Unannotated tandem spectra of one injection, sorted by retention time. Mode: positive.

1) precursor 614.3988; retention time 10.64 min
mass/charge | RA
---: | ---:
72.9377 | 8
81.0703 | 4
90.9478 | 13
113.9765 | 6
129.9714 | 5
131.9871 | 6
133.9664 | 5
151.9773 | 8
165.9714 | 12
179.9873 | 5
183.9826 | 6
227.0528 | 9
229.0694 | 7
238.0663 | 4
255.0691 | 4
256.0763 | 5
263.0741 | 4
275.0726 | 18
277.0879 | 13
278.0973 | 9
289.0893 | 7
291.1052 | 5
295.1007 | 11
316.1500 | 4
330.1273 | 4
332.1432 | 14
334.1591 | 100
335.1677 | 5

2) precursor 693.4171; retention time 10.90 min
mass/charge | RA
---: | ---:
81.0698 | 6
91.0543 | 12
91.9022 | 6
95.0853 | 8
437.1780 | 15
497.3062 | 11
519.7889 | 8
624.7546 | 6
693.4171 | 100

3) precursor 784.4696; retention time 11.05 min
mass/charge | RA
---: | ---:
71.9155 | 5
86.0965 | 18
109.1013 | 5
124.9995 | 13
163.9178 | 5
184.0734 | 100
185.0769 | 6
277.1303 | 5
295.2168 | 6
328.2323 | 5
355.6982 | 6
380.1694 | 5
384.1161 | 5
388.6913 | 5
496.3507 | 5
784.4686 | 34

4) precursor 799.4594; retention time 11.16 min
mass/charge | RA
---: | ---:
73.0287 | 6
79.0542 | 4
81.0700 | 7
85.0286 | 7
91.0393 | 4
91.0541 | 3
93.0696 | 5
95.0855 | 11
97.0285 | 9
118.9990 | 3
119.0857 | 4
243.0856 | 4
503.2279 | 5
519.2892 | 6
704.1965 | 4
781.4470 | 11
799.4589 | 100

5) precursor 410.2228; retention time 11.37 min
mass/charge | RA
---: | ---:
71.9297 | 11
72.9374 | 49
73.9453 | 7
90.9477 | 35
107.9503 | 8
108.9584 | 6
113.9637 | 100
113.9757 | 24
125.9612 | 6
127.9918 | 13
128.9635 | 10
129.9711 | 16
131.9741 | 37
131.9865 | 11
133.9659 | 10
146.9734 | 7
147.9816 | 7
149.9620 | 5
151.9766 | 22
185.9974 | 7
187.0045 | 5
200.0134 | 7
201.9916 | 5
242.0606 | 6
299.1312 | 6
346.1810 | 6
364.1898 | 26
387.2047 | 8

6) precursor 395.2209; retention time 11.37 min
mass/charge | RA
---: | ---:
116.9717 | 56
116.9843 | 37
131.0001 | 38
140.0003 | 10
140.9849 | 7
143.0001 | 28
145.0157 | 23
157.0159 | 18
158.9952 | 25
167.0363 | 12
170.9950 | 17
173.0108 | 41
174.9900 | 100
177.0055 | 35
181.0523 | 14
185.0105 | 20
187.0260 | 16
189.0055 | 78
191.0216 | 14
195.0674 | 7
199.0262 | 17
203.0215 | 24
209.0832 | 10
313.1670 | 32
331.1777 | 84
349.1885 | 63
354.1950 | 9
367.1988 | 17

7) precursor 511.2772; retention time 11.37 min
mass/charge | RA
---: | ---:
79.0548 | 2
88.9485 | 2
124.9377 | 29
130.0750 | 2
142.9477 | 3
153.9659 | 2
170.9793 | 26
465.2353 | 43
511.2767 | 100

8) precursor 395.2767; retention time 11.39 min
mass/charge | RA
---: | ---:
116.9718 | 58
116.9844 | 40
131.0002 | 34
140.9845 | 10
143.0001 | 29
145.0158 | 24
157.0157 | 20
158.9953 | 25
167.0369 | 12
170.9946 | 18
173.0108 | 46
174.9900 | 100
177.0056 | 30
181.0523 | 13
185.0110 | 17
187.0258 | 17
189.0056 | 76
191.0215 | 11
195.0677 | 14
199.0257 | 13
203.0215 | 19
209.0831 | 12
313.1671 | 25
331.1777 | 95
349.1886 | 67
354.1947 | 10
367.1992 | 18
395.2773 | 76

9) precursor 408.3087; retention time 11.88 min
mass/charge | RA
---: | ---:
81.0187 | 100
94.0264 | 40
95.0342 | 6
108.0420 | 11
122.0575 | 5
136.0732 | 7
137.0811 | 4
150.0888 | 10
164.1048 | 13
178.1201 | 13
192.1355 | 10
206.1515 | 12
221.1751 | 30
236.1622 | 5
248.1622 | 10
250.1777 | 85
266.1726 | 26
362.3020 | 3

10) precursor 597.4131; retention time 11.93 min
mass/charge | RA
---: | ---:
81.0700 | 17
93.0699 | 13
95.0855 | 13
105.0698 | 10
107.0855 | 6
109.1013 | 7
113.0219 | 5
121.1013 | 10
133.1015 | 7
597.4100 | 100

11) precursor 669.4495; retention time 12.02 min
mass/charge | RA
---: | ---:
81.0700 | 5
98.0644 | 5
99.8944 | 4
262.2526 | 12
263.2560 | 6
290.3346 | 5
380.2321 | 17
531.4635 | 7
637.4222 | 9
639.4383 | 12
669.4485 | 100

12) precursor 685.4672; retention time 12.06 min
mass/charge | RA
---: | ---:
79.0544 | 5
81.0702 | 9
93.0697 | 6
95.0857 | 9
233.7617 | 5
253.1548 | 5
298.0636 | 5
317.2113 | 8
335.2187 | 6
357.9174 | 5
373.2367 | 7
579.4464 | 6
643.2761 | 17
685.4647 | 100

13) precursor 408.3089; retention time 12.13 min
mass/charge | RA
---: | ---:
81.0187 | 100
94.0264 | 41
95.0343 | 5
108.0420 | 9
122.0577 | 6
136.0733 | 9
150.0891 | 15
164.1046 | 16
178.1204 | 16
192.1357 | 11
206.1516 | 13
220.1674 | 5
221.1752 | 22
236.1620 | 11
248.1621 | 6
250.1778 | 71
266.1728 | 11
362.3032 | 6

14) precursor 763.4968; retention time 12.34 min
mass/charge | RA
---: | ---:
73.0287 | 8
81.0698 | 8
85.0284 | 6
95.0854 | 12
97.0281 | 5
133.1016 | 6
184.0736 | 8
188.8343 | 4
289.1750 | 5
374.3066 | 4
483.0819 | 4
483.1535 | 5
507.2541 | 14
763.4958 | 100

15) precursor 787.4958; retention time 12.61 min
mass/charge | RA
---: | ---:
86.0967 | 15
124.9998 | 10
184.0734 | 100
185.0769 | 9
315.1918 | 5
787.4940 | 33

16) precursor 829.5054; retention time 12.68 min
mass/charge | RA
---: | ---:
73.0289 | 7
81.0702 | 10
85.0287 | 8
90.0627 | 5
91.0395 | 9
93.0699 | 8
95.0857 | 6
97.0285 | 15
133.1015 | 7
331.1899 | 6
381.7767 | 8
521.3096 | 13
811.4944 | 13
829.5031 | 100

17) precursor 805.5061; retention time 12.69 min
mass/charge | RA
---: | ---:
81.0699 | 5
84.1069 | 5
85.0286 | 7
93.0705 | 7
95.0860 | 7
97.0284 | 7
118.8688 | 6
212.2696 | 6
244.8527 | 6
497.3102 | 13
549.2620 | 14
669.2591 | 7
744.4491 | 7
805.5059 | 100

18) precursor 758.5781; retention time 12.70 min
mass/charge | RA
---: | ---:
86.0965 | 20
124.9998 | 12
184.0732 | 100

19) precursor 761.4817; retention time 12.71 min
mass/charge | RA
---: | ---:
86.0967 | 17
113.9557 | 3
124.9998 | 15
184.0734 | 100
184.1391 | 3
185.0769 | 9
237.2201 | 4
322.7202 | 4
497.3082 | 5
505.2426 | 10
543.5184 | 4
761.4785 | 48

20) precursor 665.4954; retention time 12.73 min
mass/charge | RA
---: | ---:
285.9687 | 4
353.2312 | 11
372.3872 | 5
387.4746 | 4
409.2588 | 12
488.4172 | 6
665.4975 | 100

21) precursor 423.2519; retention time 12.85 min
mass/charge | RA
---: | ---:
116.9720 | 45
116.9844 | 35
131.0000 | 34
140.0004 | 13
143.0004 | 29
145.0157 | 22
153.0206 | 9
157.0158 | 19
158.9951 | 26
167.0374 | 15
170.9944 | 15
173.0108 | 41
174.9900 | 94
177.0054 | 33
181.0518 | 17
185.0105 | 18
187.0266 | 16
189.0056 | 81
191.0209 | 13
195.0676 | 14
199.0264 | 18
203.0204 | 23
213.0421 | 12
341.1978 | 31
359.2092 | 100
377.2195 | 58
382.2253 | 14
395.2304 | 11

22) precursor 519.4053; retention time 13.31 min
mass/charge | RA
---: | ---:
71.0494 | 11
79.0544 | 23
81.0700 | 100
83.0858 | 12
85.0648 | 10
91.0543 | 12
93.0700 | 25
95.0855 | 91
97.0649 | 5
97.1011 | 7
105.0698 | 17
107.0854 | 11
109.1011 | 16
119.0853 | 6
121.1011 | 15
123.1167 | 10
133.1013 | 7
135.1161 | 7
147.1168 | 24
152.9713 | 5
161.9371 | 5
165.1281 | 6
262.2543 | 5
263.2563 | 11
316.2061 | 5
338.7677 | 5
340.7080 | 5
519.4090 | 66

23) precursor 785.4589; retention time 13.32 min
mass/charge | RA
---: | ---:
86.0965 | 25
125.0000 | 12
184.0733 | 100
616.4034 | 5
785.4622 | 48

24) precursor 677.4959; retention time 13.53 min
mass/charge | RA
---: | ---:
95.0854 | 3
147.8454 | 3
313.3227 | 4
319.1975 | 4
365.2306 | 17
421.2563 | 12
438.9050 | 4
589.2297 | 4
677.4969 | 100

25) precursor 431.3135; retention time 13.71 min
mass/charge | RA
---: | ---:
90.9767 | 18
105.0274 | 3
116.0881 | 3
158.9641 | 9
226.9516 | 8
332.0463 | 3
399.2871 | 46
431.3126 | 100

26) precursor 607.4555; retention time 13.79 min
mass/charge | RA
---: | ---:
137.0599 | 5
277.1795 | 4
431.1823 | 6
433.2398 | 15
445.1967 | 6
446.2044 | 4
447.2130 | 4
459.2113 | 4
460.2244 | 15
461.2333 | 21
505.2186 | 4
547.2701 | 100
548.2741 | 5

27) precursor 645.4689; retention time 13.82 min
mass/charge | RA
---: | ---:
77.9610 | 4
83.0856 | 4
97.0077 | 4
179.1950 | 4
193.9599 | 4
333.2043 | 19
336.0823 | 5
358.9812 | 5
389.2291 | 14
439.3099 | 4
504.7957 | 5
519.4049 | 11
539.0164 | 5
622.3339 | 4
637.7237 | 5
645.4713 | 100

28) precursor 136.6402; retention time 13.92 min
mass/charge | RA
---: | ---:
75.9081 | 37
81.0701 | 100
95.0854 | 75
109.0765 | 34

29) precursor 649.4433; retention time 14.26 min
mass/charge | RA
---: | ---:
95.0854 | 5
133.1021 | 4
186.9727 | 5
232.2341 | 5
315.1949 | 23
355.1071 | 5
371.2181 | 7
468.1707 | 5
649.4417 | 100

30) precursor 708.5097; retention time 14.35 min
mass/charge | RA
---: | ---:
70.9844 | 4
147.1170 | 8
277.1768 | 6
327.0783 | 70
328.0835 | 5
383.1408 | 47
439.2032 | 77
495.2670 | 100
551.3270 | 42
607.3920 | 72
663.4537 | 54

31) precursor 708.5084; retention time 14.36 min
mass/charge | RA
---: | ---:
122.8579 | 5
139.9802 | 5
150.9049 | 5
277.1815 | 6
327.0779 | 73
383.1407 | 54
439.2032 | 65
495.2665 | 100
549.7126 | 6
551.3292 | 55
607.2458 | 7
607.3925 | 86
663.4501 | 55

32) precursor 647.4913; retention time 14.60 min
mass/charge | RA
---: | ---:
70.9499 | 26
91.0545 | 27
95.0857 | 27
147.1167 | 87
173.9938 | 26
187.1981 | 27
290.7491 | 28
291.1140 | 50
335.2194 | 100
391.2471 | 43
432.2185 | 37
441.2885 | 35
517.0281 | 32

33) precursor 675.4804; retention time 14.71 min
mass/charge | RA
---: | ---:
84.9207 | 6
184.0738 | 31
222.9542 | 7
335.1820 | 40
343.0666 | 6
391.2103 | 14
675.4813 | 100

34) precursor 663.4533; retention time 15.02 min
mass/charge | RA
---: | ---:
71.0857 | 5
83.9482 | 5
117.9290 | 5
130.9816 | 6
327.0780 | 86
383.1413 | 53
439.2029 | 69
451.6658 | 8
451.7281 | 7
495.2657 | 100
518.2048 | 6
551.3281 | 83
607.3889 | 52
663.4579 | 11

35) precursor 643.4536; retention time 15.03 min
mass/charge | RA
---: | ---:
73.0471 | 35
91.0574 | 100
92.0561 | 8
167.0552 | 16
223.0639 | 20
224.0636 | 9
225.0427 | 19
226.0433 | 9
237.0793 | 51
238.0801 | 29
268.9779 | 10
269.9791 | 6
283.0299 | 7
284.0314 | 6
285.0095 | 33
286.0099 | 24
299.0614 | 28
300.0621 | 23
355.0699 | 43
356.0707 | 56
357.0684 | 9
359.0281 | 11
360.0294 | 14
371.1009 | 10
372.1021 | 13
374.0815 | 7
430.0877 | 9
643.4537 | 34

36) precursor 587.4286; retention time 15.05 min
mass/charge | RA
---: | ---:
79.0708 | 4
96.9644 | 4
136.9046 | 4
141.8811 | 4
247.1305 | 15
303.1569 | 9
344.7494 | 4
374.8498 | 4
482.7882 | 4
493.3313 | 5
587.4286 | 100

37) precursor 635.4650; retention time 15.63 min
mass/charge | RA
---: | ---:
75.9283 | 6
76.9495 | 5
82.1039 | 7
90.9770 | 33
158.9642 | 25
226.9519 | 37
277.0915 | 7
357.2379 | 10
635.4640 | 100

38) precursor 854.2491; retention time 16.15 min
mass/charge | RA
---: | ---:
73.0471 | 44
91.0574 | 100
92.0569 | 12
93.0544 | 20
167.0556 | 24
223.0635 | 13
225.0426 | 20
226.0427 | 11
227.0412 | 11
285.0072 | 31
286.0109 | 13
287.0070 | 20
299.0592 | 24
300.0636 | 13
301.0606 | 29
302.0591 | 13
355.0699 | 28
356.0717 | 20
357.0685 | 50
358.0683 | 13
359.0259 | 14
359.0672 | 11
360.0292 | 15
361.0265 | 21
362.0264 | 9
373.1007 | 10
431.0884 | 13
432.0859 | 8

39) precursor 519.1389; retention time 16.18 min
mass/charge | RA
---: | ---:
73.0470 | 18
91.0575 | 41
132.0104 | 3
149.0451 | 24
167.0554 | 45
225.0430 | 9
239.0954 | 13
266.9980 | 5
281.0514 | 11
283.0302 | 22
299.0617 | 100
344.9759 | 22
359.0284 | 6
415.0376 | 6
461.9264 | 4

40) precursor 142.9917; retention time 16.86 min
mass/charge | RA
---: | ---:
70.0129 | 35
79.0180 | 100
88.0232 | 19
118.9673 | 11

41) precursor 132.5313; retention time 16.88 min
mass/charge | RA
---: | ---:
73.0287 | 3
79.9968 | 4
88.0044 | 17
89.0020 | 100
97.0096 | 4
98.0073 | 22
100.0143 | 4
112.0179 | 3
115.9641 | 6
117.9595 | 27
118.9675 | 6
121.9661 | 3

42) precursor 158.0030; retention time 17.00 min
mass/charge | RA
---: | ---:
72.9374 | 11
74.9380 | 7
78.9972 | 13
88.9683 | 4
90.9478 | 9
92.9481 | 3
97.0076 | 58
106.9919 | 38
107.9503 | 4
111.9685 | 10
115.9641 | 7
116.9683 | 5
125.0025 | 100
125.9610 | 8
128.9507 | 21
129.9789 | 7
134.9709 | 3
135.9455 | 9
146.9613 | 19
148.0188 | 4
153.9560 | 8

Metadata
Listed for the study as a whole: Homo sapiens, Solanum lycopersicum
Instrument: Q Exactive
Material: mixture of extracts
Group: mixture percent fecal 1_fecal 2_tomato_serum: 0_0_75_25
Method: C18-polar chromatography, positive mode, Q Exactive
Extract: 70/30 methanol/water, SPE
Project: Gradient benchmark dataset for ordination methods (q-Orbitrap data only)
